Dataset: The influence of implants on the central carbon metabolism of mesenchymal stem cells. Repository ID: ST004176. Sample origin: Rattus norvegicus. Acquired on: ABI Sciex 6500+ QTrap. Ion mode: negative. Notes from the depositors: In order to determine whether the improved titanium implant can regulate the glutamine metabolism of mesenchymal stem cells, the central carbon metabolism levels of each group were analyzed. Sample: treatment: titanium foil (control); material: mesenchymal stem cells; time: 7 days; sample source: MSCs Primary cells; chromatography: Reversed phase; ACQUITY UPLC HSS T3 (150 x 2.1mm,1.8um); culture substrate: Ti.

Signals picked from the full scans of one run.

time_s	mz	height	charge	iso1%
9	136.800	2.3e3	-	-
15	205.900	3.7e3	-	-
32	205.900	3.7e3	-	-
43	205.900	4.7e3	-	-
51	136.800	2.3e3	-	-
52	78.900	5.3e3	-	-
53	205.900	1.3e5	-	-
86	78.900	6.0e3	-	-
90	205.900	2.0e3	-	-
97	205.900	2.0e3	-	-
112	205.900	2.7e4	-	-
142	205.900	2.7e3	-	-
154	205.900	2.0e3	-	-
164	205.900	4.0e3	-	-
174	205.900	1.6e4	-	-
185	205.900	1.1e4	-	-
186	136.800	1.7e3	-	-
202	205.900	2.7e3	-	-
206	205.900	3.3e3	-	-
214	136.800	2.3e3	-	-
214	205.900	2.0e3	-	-
222	136.800	1.7e3	-	-
227	205.900	4.7e3	-	-
240	205.900	2.3e3	-	-
245	205.900	2.7e3	-	-
261	205.900	5.3e3	-	-
262	136.800	5.0e3	-	-
271	136.800	2.0e3	-	-
273	177.900	1.7e3	-	-
274	136.800	3.3e3	-	-
274	232.900	2.3e3	-	-
275	78.900	2.7e3	-	-
283	205.900	3.0e3	-	-
289	205.900	2.0e3	-	-
290	78.900	2.3e3	-	-
291	136.800	2.0e3	-	-
302	78.900	2.0e3	-	-
307	78.900	2.3e3	-	-
312	205.900	1.7e3	-	-
322	78.900	1.7e3	-	-
324	136.800	7.0e3	-	-
326	205.900	5.7e3	-	-
338	78.900	1.1e5	-	-
339	205.900	5.7e3	-	-
344	78.900	2.7e4	-	-
355	205.900	2.0e3	-	-
364	78.900	5.0e3	-	-
369	136.800	6.3e3	-	-
380	205.900	2.7e3	-	-
383	136.800	3.3e3	-	-
402	205.900	2.0e3	-	-
405	136.800	2.8e4	-	-
408	205.900	2.3e3	-	-
416	78.900	2.3e3	-	-
418	205.900	3.0e3	-	-
420	136.800	3.3e3	-	-
422	136.800	3.3e3	-	-
427	205.900	4.3e3	-	-
435	78.900	8.0e3	-	-
436	205.900	3.0e3	-	-
437	136.800	7.7e3	-	-
449	205.900	2.0e3	-	-
457	78.900	1.7e4	-	-
463	205.900	2.7e3	-	-
463	136.800	2.0e3	-	-
472	205.900	1.3e3	-	-
477	78.900	3.7e3	-	-
478	205.900	2.3e3	-	-
487	136.800	3.0e3	-	-
507	219.800	4.0e3	-	-
510	136.800	2.1e4	-	-
514	78.900	2.9e4	-	-
521	205.900	2.7e3	-	-
525	177.900	5.0e3	-	-
531	136.800	2.0e3	-	-
532	78.900	2.7e3	-	-
539	205.900	2.0e3	-	-
548	136.800	4.0e3	-	-
551	78.900	4.3e3	-	-
560	205.900	2.7e3	-	-
563	232.300	4.0e3	-	-
566	136.800	7.7e3	-	-
573	78.900	4.0e3	-	-
579	205.900	9.1e4	-	-
580	177.800	2.0e3	-	-
581	136.800	6.7e3	-	-
586	78.900	6.0e3	-	-
592	205.900	4.0e3	-	-
592	177.800	1.7e3	-	-
594	136.800	1.7e3	-	-
600	136.800	2.1e4	-	-
611	78.900	1.0e4	-	-
612	136.800	6.3e3	-	-
612	205.900	1.7e3	-	-
613	177.800	8.3e3	-	-
616	177.900	2.7e3	-	-
622	78.900	5.0e3	-	-
623	136.800	3.7e3	-	-
624	205.900	2.0e3	-	-
631	136.800	3.3e3	-	-
636	205.900	2.7e3	-	-
639	177.900	8.7e3	-	-
639	78.900	1.9e4	-	-
651	205.900	4.0e3	-	-
652	136.800	1.7e4	-	-
655	205.900	2.0e3	-	-
658	177.800	2.0e3	-	-
666	232.300	5.3e3	-	-
667	205.900	2.7e3	-	-
673	136.800	2.0e3	-	-
676	78.900	3.7e3	-	-
676	232.300	6.5e4	-	-
677	205.900	2.0e3	-	-
688	78.900	1.7e3	-	-
697	205.900	1.7e3	-	-
698	232.300	1.7e3	-	-
717	205.900	2.3e3	-	-
721	232.300	1.7e4	-	-
730	78.900	1.7e3	-	-
745	205.900	2.3e3	-	-
749	205.900	2.3e3	-	-
751	205.900	2.3e3	-	-
763	205.900	2.3e3	-	-
769	232.300	1.6e4	-	-
778	232.300	2.7e3	-	-
782	205.900	3.0e5	-	-
797	232.300	3.9e4	-	-
818	78.900	1.7e3	-	-
825	232.300	1.7e3	-	-
830	136.800	2.0e3	-	-
836	177.800	3.7e3	-	-
838	205.900	4.0e3	-	-
843	78.900	2.7e3	-	-
845	232.900	1.7e3	-	-
849	205.900	7.0e3	-	-
850	232.900	6.0e3	-	-
857	232.300	1.3e4	-	-
861	78.900	1.7e3	-	-
862	136.800	1.7e3	-	-
867	232.300	3.9e4	-	-
871	136.800	2.0e3	-	-
876	78.900	1.3e3	-	-
887	205.900	2.0e3	-	-
887	136.800	1.7e3	-	-
888	177.800	2.0e3	-	-
893	205.900	1.7e3	-	-
897	78.900	1.7e3	-	-
901	205.900	2.7e3	-	-
906	136.800	4.6e4	-	-
907	177.900	4.7e4	-	-
908	232.300	2.0e3	-	-
909	78.900	4.0e3	-	-
909	177.800	1.7e3	-	-
915	177.900	1.5e4	-	-
917	136.800	2.3e3	-	-
917	205.900	2.0e3	-	-
924	78.900	4.0e3	-	-
924	136.800	4.7e3	-	-
925	177.800	1.7e4	-	-
925	232.300	3.7e3	-	-
928	177.900	2.0e3	-	-
930	136.800	7.7e3	-	-
935	177.800	1.4e4	-	-
938	219.800	1.7e3	-	-
940	205.900	1.7e3	-	-
941	232.300	2.1e4	-	-
942	78.900	1.7e3	-	-
951	205.900	2.3e3	-	-
957	136.800	1.3e3	-	-
958	78.900	1.7e3	-	-
959	232.300	3.0e3	-	-
962	78.900	1.3e3	-	-
963	205.900	1.7e3	-	-
973	205.900	1.7e3	-	-
975	136.800	1.7e4	-	-
975	205.900	1.7e3	-	-
983	136.800	1.7e3	-	-
991	78.900	1.7e3	-	-
1004	136.800	2.0e3	-	-
1007	205.900	2.0e3	-	-
1010	136.800	6.7e3	-	-
1024	205.900	2.0e3	-	-
1024	177.900	1.7e3	-	-
1032	78.900	2.7e3	-	-
1035	136.800	2.0e3	-	-
1043	177.800	1.7e3	-	-
1045	205.900	2.0e3	-	-
1052	78.900	3.0e3	-	-
1052	136.800	1.7e3	-	-
1057	205.900	2.0e3	-	-
1063	78.900	2.0e3	-	-
1071	205.900	1.7e3	-	-
1072	177.800	1.7e3	-	-
1080	232.900	4.7e4	-	-
1084	205.900	1.7e3	-	-
1088	232.900	8.4e4	-	-
1103	78.900	1.7e3	-	-
1104	205.900	2.0e3	-	-
1108	205.900	2.0e3	-	-
1110	136.800	2.7e3	-	-
1116	136.800	1.7e3	-	-
1117	78.900	3.7e3	-	-
1128	205.900	2.3e3	-	-
1132	78.900	4.7e3	-	-
1137	205.900	2.0e3	-	-
1139	136.800	1.7e3	-	-
1157	136.800	2.0e3	-	-
1158	78.900	3.3e3	-	-
1164	205.900	1.7e3	-	-
1167	205.900	2.7e3	-	-
1172	205.900	2.3e3	-	-
1177	78.900	1.7e3	-	-
1192	205.900	2.3e3	-	-
1198	78.900	1.7e3	-	-
1201	136.800	2.3e3	-	-
1202	78.900	1.7e3	-	-
1214	205.900	1.7e3	-	-
1216	136.800	2.0e3	-	-
1220	205.900	2.0e3	-	-
1220	78.900	2.0e3	-	-
1230	136.800	1.7e3	-	-
1232	78.900	4.0e3	-	-
1239	78.900	8.0e3	-	-
1242	136.800	1.3e3	-	-
1246	177.800	1.3e3	-	-
1250	78.900	4.0e3	-	-
1254	136.800	1.7e3	-	-
1256	78.900	5.0e3	-	-
1261	136.800	1.3e3	-	-
1263	177.800	8.3e3	-	-
1264	205.900	1.7e3	-	-
1271	78.900	3.0e3	-	-
1278	177.800	4.0e3	-	-
1280	136.800	1.3e3	-	-
1281	78.900	2.7e3	-	-
1285	177.800	1.7e3	-	-
1290	78.900	2.0e3	-	-
1293	177.800	2.0e3	-	-
1298	177.900	1.3e4	-	-
1303	177.800	5.0e3	-	-
1307	232.300	2.0e3	-	-
